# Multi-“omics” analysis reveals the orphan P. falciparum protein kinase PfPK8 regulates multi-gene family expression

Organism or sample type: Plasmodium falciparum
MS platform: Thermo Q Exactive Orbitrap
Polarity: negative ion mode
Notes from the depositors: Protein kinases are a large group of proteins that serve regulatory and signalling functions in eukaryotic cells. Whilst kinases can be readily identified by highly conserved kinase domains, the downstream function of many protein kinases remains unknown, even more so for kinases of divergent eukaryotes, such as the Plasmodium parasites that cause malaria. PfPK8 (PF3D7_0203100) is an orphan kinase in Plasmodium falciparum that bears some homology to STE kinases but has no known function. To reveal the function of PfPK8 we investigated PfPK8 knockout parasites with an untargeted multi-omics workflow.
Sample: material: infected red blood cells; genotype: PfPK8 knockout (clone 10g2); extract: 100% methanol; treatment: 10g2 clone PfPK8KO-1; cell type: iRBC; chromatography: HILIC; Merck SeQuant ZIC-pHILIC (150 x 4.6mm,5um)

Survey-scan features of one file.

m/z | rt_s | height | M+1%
836.599 | 1614 | 1.0e5 | -
750.553 | 1614 | 1.0e5 | -
738.643 | 1614 | 9.8e4 | -
505.730 | 1614 | 8.7e4 | -
212.942 | 1614 | 7.5e4 | -
814.554 | 1614 | 7.3e4 | -
486.752 | 1614 | 7.3e4 | -
371.219 | 1614 | 7.0e4 | -
600.730 | 1614 | 6.7e4 | -
586.710 | 1614 | 6.2e4 | -
578.684 | 1614 | 5.3e4 | -
798.645 | 1614 | 5.3e4 | -
455.752 | 1614 | 5.1e4 | -
116.968 | 1615 | 4.1e5 | -
240.857 | 1615 | 1.9e5 | -
638.685 | 1615 | 1.8e5 | -
650.597 | 1615 | 1.5e5 | -
496.712 | 1615 | 1.2e5 | -
524.708 | 1615 | 1.1e5 | -
340.814 | 1615 | 9.8e4 | -
378.770 | 1615 | 9.4e4 | -
506.729 | 1615 | 7.4e4 | -
360.798 | 1615 | 6.8e4 | -
716.596 | 1615 | 5.7e4 | -
456.752 | 1615 | 5.3e4 | -
172.926 | 1616 | 4.8e5 | -
242.895 | 1616 | 1.9e5 | -
576.685 | 1616 | 1.7e5 | -
256.870 | 1616 | 1.4e5 | -
568.652 | 1616 | 9.3e4 | -
282.866 | 1616 | 7.3e4 | -
636.687 | 1617 | 3.3e5 | -
514.683 | 1617 | 3.1e5 | -
432.738 | 1617 | 2.7e5 | -
712.599 | 1617 | 2.2e5 | -
598.732 | 1617 | 1.3e5 | -
525.707 | 1617 | 1.1e5 | -
500.773 | 1617 | 1.0e5 | -
776.597 | 1617 | 9.3e4 | -
434.736 | 1617 | 8.7e4 | -
102.963 | 1617 | 7.5e4 | -
174.924 | 1617 | 6.8e4 | -
296.824 | 1617 | 6.7e4 | -
640.684 | 1617 | 5.8e4 | -
394.781 | 1617 | 5.7e4 | -
570.651 | 1617 | 5.3e4 | -
156.919 | 1617 | 5.1e4 | -
182.910 | 1618 | 3.4e5 | -
89.024 | 1618 | 3.0e5 | -
612.642 | 1618 | 2.7e5 | -
130.975 | 1618 | 2.0e5 | -
360.862 | 1618 | 1.9e5 | -
614.640 | 1618 | 1.7e5 | -
98.949 | 1618 | 1.4e5 | -
714.596 | 1618 | 1.3e5 | -
652.596 | 1618 | 1.3e5 | -
320.823 | 1618 | 1.3e5 | -
812.557 | 1618 | 1.2e5 | -
238.878 | 1618 | 1.2e5 | -
516.683 | 1618 | 9.8e4 | -
440.771 | 1618 | 9.6e4 | -
774.599 | 1618 | 9.4e4 | -
555.709 | 1618 | 9.1e4 | -
556.708 | 1618 | 8.6e4 | -
678.640 | 1618 | 8.3e4 | -
725.620 | 1618 | 8.2e4 | 46
172.917 | 1618 | 7.6e4 | -
890.466 | 1618 | 7.5e4 | -
526.707 | 1618 | 7.3e4 | -
698.689 | 1618 | 7.0e4 | -
644.642 | 1618 | 6.9e4 | -
874.556 | 1618 | 6.5e4 | -
168.952 | 1618 | 6.3e4 | -
131.091 | 1618 | 6.3e4 | -
656.665 | 1618 | 6.3e4 | 68
876.555 | 1618 | 6.0e4 | -
790.510 | 1618 | 5.8e4 | -
655.665 | 1618 | 5.6e4 | -
912.513 | 1618 | 5.4e4 | -
914.509 | 1618 | 5.4e4 | -
616.640 | 1618 | 5.3e4 | -
362.861 | 1618 | 5.3e4 | -
674.643 | 1619 | 3.3e5 | 38
574.686 | 1619 | 2.8e5 | 41
139.976 | 1619 | 2.3e5 | -
400.816 | 1619 | 2.3e5 | -
95.986 | 1619 | 1.6e5 | -
116.974 | 1619 | 1.4e5 | -
112.979 | 1619 | 1.4e5 | -
888.467 | 1619 | 1.0e5 | -
605.687 | 1619 | 9.4e4 | -
200.921 | 1619 | 9.0e4 | -
437.777 | 1619 | 8.8e4 | -
244.911 | 1619 | 8.0e4 | -
155.919 | 1619 | 7.3e4 | -
852.511 | 1619 | 7.1e4 | -
838.599 | 1619 | 6.6e4 | -
744.598 | 1619 | 6.4e4 | -
184.908 | 1619 | 5.7e4 | -
594.664 | 1619 | 5.3e4 | -
177.931 | 1619 | 5.2e4 | -
587.709 | 1619 | 5.2e4 | -
238.886 | 1619 | 5.1e4 | -
756.622 | 1619 | 4.9e4 | -
160.936 | 1620 | 3.5e5 | -
236.836 | 1620 | 2.2e5 | -
118.964 | 1620 | 1.9e5 | -
392.784 | 1620 | 1.2e5 | -
154.902 | 1620 | 1.1e5 | -
850.510 | 1620 | 9.3e4 | -
293.831 | 1620 | 7.4e4 | -
752.554 | 1620 | 7.3e4 | -
713.599 | 1620 | 6.4e4 | -
788.513 | 1620 | 5.1e4 | -
116.970 | 1621 | 3.4e5 | -
694.621 | 1621 | 8.0e4 | -
134.970 | 1623 | 8.8e4 | -
626.664 | 1623 | 7.5e4 | -
121.041 | 1625 | 8.3e4 | -
112.992 | 1627 | 1.4e5 | -
160.931 | 1627 | 9.8e4 | -
160.963 | 1629 | 1.3e5 | -
112.972 | 1639 | 5.7e4 | -
480.737 | 1639 | 5.1e4 | -
342.825 | 1644 | 8.5e4 | -
112.979 | 1646 | 1.3e5 | -
260.880 | 1648 | 1.3e5 | -
278.878 | 1649 | 5.8e4 | 19
238.888 | 1651 | 6.2e4 | -
326.852 | 1658 | 6.9e4 | -
244.906 | 1661 | 1.0e5 | -
140.966 | 1661 | 6.4e4 | -
222.913 | 1664 | 5.7e4 | -
90.971 | 1665 | 8.9e4 | -
89.024 | 1666 | 2.7e5 | -
96.970 | 1666 | 1.4e5 | -
188.939 | 1666 | 8.5e4 | -
262.904 | 1666 | 6.4e4 | -
140.978 | 1666 | 5.9e4 | -
204.913 | 1668 | 2.7e5 | 4
122.968 | 1668 | 8.4e4 | -
184.968 | 1668 | 8.2e4 | -
180.958 | 1668 | 5.0e4 | 17
164.035 | 1669 | 9.8e4 | -
164.021 | 1672 | 8.6e4 | -
220.147 | 1672 | 8.1e4 | -
98.967 | 1672 | 7.7e4 | -
158.127 | 1672 | 5.5e4 | -
216.981 | 1673 | 1.7e5 | 9
207.139 | 1673 | 5.6e4 | -
242.176 | 1673 | 5.0e4 | -
89.024 | 1674 | 3.4e5 | -
236.106 | 1674 | 1.9e5 | 13
356.172 | 1674 | 1.0e5 | 21
215.165 | 1674 | 6.1e4 | -
101.981 | 1674 | 5.5e4 | -
146.966 | 1675 | 4.4e5 | -
107.987 | 1675 | 1.5e5 | -
162.940 | 1675 | 6.3e4 | -
171.984 | 1675 | 5.5e4 | -
113.036 | 1675 | 5.4e4 | -
112.994 | 1676 | 3.8e5 | -
98.025 | 1676 | 5.1e4 | -
151.040 | 1677 | 8.7e4 | -
137.024 | 1677 | 8.4e4 | -
181.072 | 1678 | 1.8e5 | 9
432.246 | 1678 | 4.9e4 | -
95.980 | 1679 | 5.9e4 | -
112.979 | 1680 | 2.4e5 | -
96.970 | 1681 | 2.6e5 | -
149.082 | 1681 | 4.9e4 | -
112.971 | 1682 | 8.9e4 | -
524.860 | 1682 | 5.9e4 | -
158.082 | 1684 | 5.7e4 | -
94.993 | 1685 | 8.6e4 | -
392.299 | 1686 | 5.7e4 | -
89.024 | 1688 | 3.9e5 | -
159.066 | 1688 | 8.9e4 | -
157.087 | 1688 | 8.7e4 | -
143.071 | 1688 | 7.5e4 | -
695.507 | 1688 | 7.2e4 | -
284.243 | 1688 | 6.2e4 | -
135.045 | 1688 | 6.2e4 | -
228.124 | 1688 | 5.7e4 | -
153.092 | 1689 | 8.6e4 | -
225.125 | 1689 | 5.3e4 | -
496.328 | 1690 | 9.1e4 | -
170.119 | 1690 | 7.9e4 | -
168.050 | 1690 | 7.8e4 | -
549.306 | 1690 | 6.4e4 | -
112.993 | 1691 | 4.2e5 | -
112.975 | 1691 | 2.9e5 | -
227.226 | 1691 | 2.9e5 | -
255.197 | 1691 | 1.9e5 | -
103.015 | 1691 | 7.0e4 | -
148.953 | 1691 | 6.0e4 | -
283.240 | 1692 | 3.6e5 | -
255.261 | 1692 | 2.8e5 | -
221.155 | 1692 | 2.8e5 | -
152.018 | 1692 | 1.0e5 | -
